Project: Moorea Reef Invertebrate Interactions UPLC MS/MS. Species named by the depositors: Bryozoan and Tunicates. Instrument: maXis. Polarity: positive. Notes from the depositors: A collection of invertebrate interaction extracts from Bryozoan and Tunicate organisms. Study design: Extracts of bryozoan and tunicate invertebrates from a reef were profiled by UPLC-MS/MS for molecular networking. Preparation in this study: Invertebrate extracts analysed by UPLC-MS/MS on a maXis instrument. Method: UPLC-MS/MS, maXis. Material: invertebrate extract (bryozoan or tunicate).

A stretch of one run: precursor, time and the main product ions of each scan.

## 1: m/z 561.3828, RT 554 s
5-25%:
105.068; 117.943; 160.960; 165.095; 179.010; 224.233; 226.951; 257.262; 276.271; 280.258; 288.941; 290.211; 292.108; 303.291; 345.212; 398.331; 469.862; 514.339
above 25% of base peak:
142.937; 256.264; 284.293; 559.432

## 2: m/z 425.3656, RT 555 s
5-25%:
98.983; 131.105; 137.095; 146.114; 159.076; 183.113; 187.145; 189.011; 202.908; 212.087; 224.913; 237.256; 240.916; 245.195; 279.117; 347.200; 379.280; 401.219; 410.164; 423.192; 423.336
above 25% of base peak:
425.361

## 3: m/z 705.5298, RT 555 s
above 25% of base peak:
147.101; 150.078; 168.137; 174.079; 184.074; 214.017; 226.952; 256.249; 310.185; 356.061; 368.214; 371.242; 376.092; 389.204; 390.201; 407.229; 408.235; 432.327; 687.591; 702.579; 703.443; 703.503

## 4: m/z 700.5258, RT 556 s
5-25%:
140.068; 175.107; 216.152; 224.060; 228.960; 326.288; 361.180; 368.310; 390.192; 512.486; 531.356; 558.525; 559.523; 560.495; 590.139; 657.445
above 25% of base peak:
226.952; 256.263; 312.297; 362.923; 427.254; 697.482

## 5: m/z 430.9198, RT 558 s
5-25%:
293.081; 395.265
above 25% of base peak:
135.065; 158.965; 183.067; 184.075; 199.140; 207.105; 215.180; 219.199; 251.038; 287.250; 311.296; 342.174; 353.263; 359.266; 361.229; 429.278; 429.331

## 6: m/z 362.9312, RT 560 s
5-25%:
96.098; 145.106; 159.968; 209.134; 259.129
above 25% of base peak:
90.976; 158.963; 159.121; 194.087; 226.949; 249.179; 253.201; 267.201; 278.904; 306.145; 361.108; 361.218; 361.251

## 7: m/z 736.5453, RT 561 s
above 25% of base peak:
123.119; 149.096; 158.024; 158.963; 184.071; 186.088; 204.077; 226.954; 248.251; 307.194; 320.142; 410.176; 419.290; 423.250; 430.919; 541.514; 576.562; 598.558; 638.430; 665.923; 733.483; 734.550

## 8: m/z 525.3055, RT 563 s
5-25%:
66.994; 160.942; 164.005; 185.887; 250.175; 252.874; 279.150; 283.263; 284.271; 295.192; 317.163; 335.161; 402.271; 402.307; 437.451; 453.469; 477.285; 505.388; 523.405; 523.437; 523.591
above 25% of base peak:
142.939

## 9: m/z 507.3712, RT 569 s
5-25%:
122.107; 125.022; 171.054; 179.074; 193.179; 272.301; 281.115; 283.273; 329.354; 380.203; 393.221; 395.305; 402.842; 405.321; 438.280; 450.362; 490.300; 504.388
above 25% of base peak:
315.155; 395.236; 505.339; 507.364

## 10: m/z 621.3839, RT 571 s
5-25%:
164.926; 165.131; 170.085; 261.114; 292.182; 362.925; 443.286; 558.408; 594.670; 611.010
above 25% of base peak:
159.106; 216.916; 226.946; 291.255; 311.292; 338.919; 340.315; 420.900; 441.303; 508.344; 550.423; 618.458

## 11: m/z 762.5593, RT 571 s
5-25%:
80.108; 138.133; 158.963; 164.005; 300.886; 348.146; 378.276; 379.909; 385.271; 413.086; 442.383; 456.406; 491.389; 504.401; 583.607; 593.358; 603.546; 758.579; 758.697; 760.544
above 25% of base peak:
184.073; 762.548

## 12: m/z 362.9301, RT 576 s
5-25%:
90.979; 217.037; 238.158; 303.146; 361.196; 361.225
above 25% of base peak:
133.105; 158.964; 223.094; 226.953; 361.143

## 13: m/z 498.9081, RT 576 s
5-25%:
90.976; 125.058; 139.070; 153.055; 182.052; 199.055; 256.268; 281.138; 298.915; 319.228; 341.178; 433.326; 441.295; 461.348; 485.328; 496.342; 497.300; 497.339
above 25% of base peak:
109.066; 158.960; 181.048; 226.949

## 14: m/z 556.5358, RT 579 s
5-25%:
90.978; 95.087; 140.142; 142.935; 158.966; 166.814; 205.090; 242.255; 274.864; 276.932; 284.274; 296.266; 308.906; 312.294; 312.331; 427.343; 496.423; 541.380; 554.363; 554.546
above 25% of base peak:
283.260; 311.292

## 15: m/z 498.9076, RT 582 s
5-25%:
104.088; 122.096; 137.062; 177.083; 205.089; 233.087; 270.171; 272.090; 295.151; 303.149; 345.271; 351.717; 384.223; 410.256; 413.494; 445.004; 457.255; 477.493
above 25% of base peak:
90.980; 158.963; 181.046; 226.951

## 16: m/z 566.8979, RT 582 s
5-25%:
135.123; 158.963; 207.108; 226.979; 227.959; 259.193; 294.932; 294.963; 309.124; 339.195; 340.201; 341.361; 394.288; 469.280; 527.299; 528.302; 564.237; 564.306
above 25% of base peak:
142.939; 226.952; 362.925; 565.358

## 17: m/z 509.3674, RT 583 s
5-25%:
111.044; 125.063; 193.088; 230.238; 256.263; 258.284; 270.881; 274.794; 283.278; 284.257; 284.291; 286.300; 311.022; 330.892; 331.214; 373.196; 397.237; 441.286; 476.295; 507.272; 507.310
above 25% of base peak:
509.361

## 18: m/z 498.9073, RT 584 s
5-25%:
90.885; 102.121; 111.985; 150.098; 160.976; 162.945; 164.939; 179.071; 217.098; 227.949; 299.152; 322.856; 344.219; 362.338; 384.225; 445.168; 471.234; 496.317; 496.351; 497.310
above 25% of base peak:
158.964; 226.949

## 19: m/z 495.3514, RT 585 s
5-25%:
109.062; 110.068; 123.078; 149.149; 165.125; 166.062; 199.058; 251.120; 266.146; 269.267; 289.208; 333.281; 357.162; 374.246; 383.226; 455.310; 492.509; 493.244; 493.293
above 25% of base peak:
55.061; 158.962; 226.948

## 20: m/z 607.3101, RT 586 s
below 5%:
119.965; 121.066; 131.089; 143.946; 182.938; 200.956; 207.100; 264.160; 276.117; 311.286; 459.423; 495.940; 513.590; 546.382; 549.364; 570.453; 605.408; 605.425; 605.556
5-25%:
225.074
above 25% of base peak:
142.938; 164.920

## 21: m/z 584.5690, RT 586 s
5-25%:
149.072; 211.164; 252.869; 254.282; 256.255; 272.258; 283.256; 284.297; 285.305; 302.308; 309.254; 309.905; 312.294; 348.970; 421.843; 502.374; 519.369; 521.336; 540.362; 582.524
above 25% of base peak:
142.937; 584.562

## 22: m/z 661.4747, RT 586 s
above 25% of base peak:
121.096; 142.938; 166.098; 222.877; 232.909; 280.264; 305.172; 348.264; 349.195; 349.223; 431.308; 447.384; 460.809; 473.417; 487.327; 533.289; 562.391; 575.528; 599.418; 603.419; 659.376; 659.488

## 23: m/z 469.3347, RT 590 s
above 25% of base peak:
116.052; 128.073; 172.108; 183.064; 184.040; 189.013; 218.104; 223.088; 251.959; 277.140; 313.085; 329.167; 332.881; 403.236; 411.268; 427.297; 429.269; 450.197; 463.113; 466.427; 467.268; 467.536

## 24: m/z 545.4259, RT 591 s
5-25%:
103.085; 118.071; 120.965; 126.017; 145.096; 217.121; 258.271; 275.196; 287.202; 312.212; 313.292; 343.138; 363.254; 447.373; 459.386; 542.421; 542.545; 542.888; 543.397; 543.547; 543.788
above 25% of base peak:
545.418

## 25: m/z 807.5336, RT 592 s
above 25% of base peak:
159.111; 184.073; 185.083; 186.080; 226.943; 232.907; 272.159; 309.103; 362.928; 386.253; 469.337; 583.408; 606.388; 675.272; 746.471; 748.481; 790.529; 791.528; 804.599; 805.498; 805.586; 807.526

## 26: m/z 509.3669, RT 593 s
5-25%:
153.048; 226.954; 228.238; 281.147; 283.262; 295.315; 307.926; 308.146; 322.212; 324.215; 331.707; 372.175; 397.234; 398.245; 399.292; 449.357; 469.319; 470.327; 506.401; 507.324; 507.401
above 25% of base peak:
509.361

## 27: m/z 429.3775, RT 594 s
5-25%:
95.085; 137.093; 151.077; 175.115; 260.903
above 25% of base peak:
95.864; 121.063; 141.068; 149.097; 150.095; 158.963; 163.106; 165.091; 176.087; 177.087; 191.107; 203.112; 204.115; 219.138; 226.950; 233.151; 261.195

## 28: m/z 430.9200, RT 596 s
5-25%:
90.974; 112.047; 123.114; 137.090; 151.074; 158.986; 163.112; 166.093; 177.088; 179.117; 191.106; 215.084; 215.142; 304.342; 340.352; 429.163
above 25% of base peak:
149.093; 158.964; 165.091; 226.949; 233.159; 429.305

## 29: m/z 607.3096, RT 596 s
5-25%:
134.101; 165.052; 166.919; 251.196; 281.135; 282.273; 295.172; 301.220; 302.285; 320.306; 379.238; 469.320; 508.394; 540.317; 593.924; 604.387; 605.544; 605.688
above 25% of base peak:
142.939; 164.921; 605.417; 605.587

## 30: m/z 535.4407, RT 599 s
5-25%:
121.108; 132.995; 205.087; 347.141; 364.891; 366.922; 405.305; 445.358; 529.630; 532.396
above 25% of base peak:
107.088; 137.135; 142.937; 165.031; 287.149; 293.200; 311.293; 465.276; 466.317; 473.395; 506.528; 535.435

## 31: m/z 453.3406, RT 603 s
5-25%:
140.144; 160.106; 187.189; 188.039; 189.052; 197.074; 205.045; 265.170; 282.139; 297.160; 305.130; 327.166; 337.119; 347.285; 375.240; 385.281; 393.263; 440.001; 451.266; 451.519; 453.345
above 25% of base peak:
187.037

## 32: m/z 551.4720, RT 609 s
above 25% of base peak:
106.946; 107.086; 119.093; 125.097; 140.962; 141.045; 178.989; 180.098; 250.251; 262.253; 278.948; 294.322; 294.352; 312.329; 336.233; 377.207; 377.265; 419.237; 441.170; 480.367; 549.385; 549.442

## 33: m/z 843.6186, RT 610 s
5-25%:
121.100; 150.054; 160.136; 184.070; 227.947; 334.111; 352.247; 364.244; 368.237; 373.315; 402.849; 450.235; 575.513; 658.960; 774.532; 775.515; 779.581; 784.657
above 25% of base peak:
217.108; 226.948; 516.203; 843.608

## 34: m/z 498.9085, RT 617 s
5-25%:
90.976; 107.088; 123.043; 143.996; 159.960; 160.963; 163.150; 226.903; 230.936; 255.161; 336.065; 385.265; 391.273; 420.369; 423.327; 469.401; 483.375; 497.247; 497.330; 497.394
above 25% of base peak:
158.962; 226.953

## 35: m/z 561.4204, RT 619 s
5-25%:
118.093; 125.132; 218.922; 223.070; 226.947; 237.971; 241.921; 319.185; 338.161; 425.327; 450.340; 451.296; 489.305; 494.396; 496.259; 532.555; 558.492; 559.377; 559.510; 559.866
above 25% of base peak:
449.287; 561.415

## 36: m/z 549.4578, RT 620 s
above 25% of base peak:
123.111; 123.943; 133.100; 162.128; 179.175; 245.220; 256.263; 257.222; 260.230; 274.252; 291.153; 292.257; 293.264; 305.240; 312.329; 320.288; 441.366; 480.324; 514.902; 524.820; 547.324; 547.370

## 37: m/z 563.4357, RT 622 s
5-25%:
111.116; 237.106; 240.265; 253.100; 282.145; 284.294; 312.322; 321.199; 330.332; 357.140; 397.367; 435.306; 452.303; 457.319; 488.376; 530.485; 561.506
above 25% of base peak:
158.965; 226.951; 283.263; 311.293; 451.303

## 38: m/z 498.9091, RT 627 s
5-25%:
90.975; 135.076; 207.137; 226.985; 227.947; 230.990; 278.108; 292.234; 298.919; 343.316; 347.259; 371.968; 389.316; 403.393; 427.335; 455.348; 470.397; 495.794; 497.354
above 25% of base peak:
158.965; 226.949; 469.368

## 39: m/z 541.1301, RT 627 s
5-25%:
117.052; 134.995; 160.169; 167.061; 209.025; 222.118; 223.076; 227.161; 256.279; 270.973; 282.049; 283.264; 284.284; 286.273; 299.056; 300.892; 302.070; 335.278; 353.155; 500.121; 539.226
above 25% of base peak:
541.122

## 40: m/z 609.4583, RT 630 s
above 25% of base peak:
109.100; 209.148; 228.166; 268.265; 268.904; 280.234; 284.297; 285.297; 302.246; 337.167; 339.187; 341.266; 343.223; 370.297; 419.236; 428.223; 476.377; 556.402; 571.631; 606.541; 607.522; 609.454

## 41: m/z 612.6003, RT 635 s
5-25%:
179.071; 238.133; 266.279; 283.266; 285.305; 288.276; 312.337; 328.325; 334.200; 385.269; 407.064; 487.226; 553.568; 558.257; 606.799; 609.330; 609.424; 609.463
above 25% of base peak:
284.294; 311.292; 610.434; 612.596

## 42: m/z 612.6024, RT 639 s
5-25%:
109.102; 131.086; 158.963; 204.187; 253.069; 281.194; 284.299; 302.308; 306.257; 312.322; 313.296; 325.169; 326.314; 342.056; 373.193; 466.364; 504.414; 564.563; 576.879; 609.321; 610.617
above 25% of base peak:
612.594

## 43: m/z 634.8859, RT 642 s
5-25%:
138.999; 158.968; 213.113; 227.944; 237.210; 339.199; 340.197; 364.932; 378.320; 420.414; 430.308; 431.969; 466.299; 511.298; 515.363; 542.908; 568.473; 632.476; 633.009
above 25% of base peak:
226.949; 362.925; 430.912

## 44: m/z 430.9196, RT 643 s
5-25%:
149.135; 159.965; 160.966; 185.186; 193.085; 224.892; 241.095; 244.268; 251.155; 254.165; 275.121; 301.141; 311.286; 311.311; 345.194; 345.272; 369.192; 418.090; 429.406
above 25% of base peak:
90.976; 158.964; 226.949

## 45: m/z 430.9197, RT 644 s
5-25%:
48.925; 101.058; 152.807; 161.016; 227.974; 233.069; 266.828; 293.094; 311.292; 357.218; 361.169; 363.281; 365.232; 369.001; 375.332; 405.220; 416.216; 429.179; 429.282; 429.325
above 25% of base peak:
158.962; 226.951

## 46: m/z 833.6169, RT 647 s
5-25%:
400.164
above 25% of base peak:
226.950; 239.114; 273.180; 310.252; 362.924; 430.909; 465.308; 489.962; 498.897; 605.397; 764.515; 767.527; 780.591; 801.530; 802.561; 812.559; 815.538; 829.556; 830.610; 831.603; 831.671

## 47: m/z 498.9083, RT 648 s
5-25%:
90.975; 105.056; 136.133; 141.156; 159.008; 159.968; 160.976; 223.091; 228.955; 263.234; 309.160; 320.901; 350.350; 365.993; 409.206; 429.261; 443.307; 457.301; 496.306; 497.328
above 25% of base peak:
158.962; 226.951

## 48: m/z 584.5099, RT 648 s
above 25% of base peak:
141.142; 190.054; 239.126; 250.157; 255.228; 257.272; 264.927; 297.274; 298.316; 311.290; 349.226; 362.921; 392.277; 417.293; 447.383; 468.114; 470.540; 551.558; 573.926; 575.456; 582.582; 582.847

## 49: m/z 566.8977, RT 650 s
5-25%:
107.129; 160.973; 178.983; 227.948; 242.843; 256.261; 280.148; 283.260; 284.331; 285.297; 302.302; 312.301; 312.331; 313.334; 362.939; 384.227; 563.380; 565.343
above 25% of base peak:
158.964; 226.949; 284.294; 311.295

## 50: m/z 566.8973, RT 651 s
5-25%:
211.092; 228.952; 236.241; 256.268; 258.230; 259.103; 285.292; 287.186; 298.919; 311.297; 338.344; 339.358; 366.899; 510.202; 553.545; 563.375; 565.357
above 25% of base peak:
158.966; 226.951; 283.262; 284.293; 312.323

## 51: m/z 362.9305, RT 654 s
above 25% of base peak:
90.974; 111.091; 121.096; 122.092; 158.964; 176.138; 203.109; 220.098; 226.947; 293.170; 294.210; 360.992; 361.194; 361.222

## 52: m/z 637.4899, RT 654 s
5-25%:
90.980; 135.091; 146.121; 158.964; 257.158; 291.205; 297.183; 306.222; 311.192; 328.330; 333.275; 335.147; 337.197; 341.208; 352.371; 362.176; 382.235; 463.286; 634.522; 635.516
above 25% of base peak:
226.951; 637.482

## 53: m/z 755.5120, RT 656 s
5-25%:
157.093; 158.963; 183.103; 197.055; 218.922; 245.149; 289.253; 363.217; 365.301; 418.961; 470.256; 506.262; 567.780; 607.202; 621.537; 691.504; 752.516; 752.705; 753.573
above 25% of base peak:
184.074; 619.527; 620.534

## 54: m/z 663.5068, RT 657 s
5-25%:
154.994; 159.036; 290.238; 295.115; 327.159; 334.103; 339.197; 355.180; 391.297; 434.901; 549.519; 574.537; 632.600; 660.564
above 25% of base peak:
157.041; 158.962; 226.948; 376.239; 406.199; 410.318; 661.519; 663.499

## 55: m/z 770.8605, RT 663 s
5-25%:
71.894; 199.146; 279.084; 280.087; 294.941; 362.969; 398.066; 442.283; 580.128; 594.568; 595.587; 613.602; 627.531; 637.419; 767.612; 768.598
above 25% of base peak:
226.952; 362.928; 430.912; 703.510; 704.514; 705.510

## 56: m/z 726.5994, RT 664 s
5-25%:
182.052; 199.101; 209.097; 228.771; 239.234; 309.133; 327.144; 327.894; 359.254; 363.308; 384.209; 386.333; 620.587; 723.495; 723.573; 724.490; 726.602
above 25% of base peak:
181.045; 253.071; 254.074; 418.172; 685.439

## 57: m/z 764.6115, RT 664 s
5-25%:
136.126; 145.999; 158.964; 164.018; 175.144; 226.953; 365.237; 412.380; 468.274; 504.317; 509.381; 510.396; 559.119; 627.553; 656.280; 721.514; 745.606; 746.448; 752.536; 759.421; 762.669
above 25% of base peak:
764.603

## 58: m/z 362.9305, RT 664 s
5-25%:
56.047; 133.075; 159.968; 160.968; 229.841; 277.141; 351.961
above 25% of base peak:
158.966; 226.949; 247.131; 265.090; 274.188; 361.232

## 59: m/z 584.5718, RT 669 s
5-25%:
158.958; 158.990; 243.923; 272.290; 279.981; 280.161; 283.306; 284.013; 284.268; 288.258; 297.282; 298.319; 312.330; 316.320; 333.168; 337.174; 457.816
above 25% of base peak:
283.260; 311.295; 312.296; 582.578; 584.568

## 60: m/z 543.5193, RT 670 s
above 25% of base peak:
106.956; 117.053; 117.087; 158.960; 204.981; 217.124; 219.133; 226.185; 226.951; 263.214; 285.273; 298.908; 331.290; 333.150; 362.299; 393.124; 457.387; 481.277; 502.882; 540.348; 540.380; 541.492

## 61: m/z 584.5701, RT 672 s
5-25%:
107.966; 190.836; 243.942; 245.154; 277.179; 290.885; 297.280; 297.318; 325.312; 339.314; 346.329; 362.935; 385.175; 499.485; 519.344; 582.589
above 25% of base peak:
158.963; 226.948; 283.264; 311.294; 312.302; 582.575

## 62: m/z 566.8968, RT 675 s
below 5%:
109.100; 228.958; 268.314; 285.299; 312.329; 345.275; 407.252; 409.262; 564.372
5-25%:
80.049; 123.092; 123.116; 227.960; 262.256; 268.272; 282.269; 284.296; 311.292; 471.406; 564.463
above 25% of base peak:
158.962; 226.952

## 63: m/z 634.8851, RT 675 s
below 5%:
95.011; 155.065; 192.108; 198.215; 223.257; 226.233; 243.941; 266.288; 296.978; 338.347; 417.174; 502.873; 566.885; 614.500
5-25%:
158.963; 227.953; 362.926; 430.910; 571.911; 605.427; 631.539
above 25% of base peak:
226.950
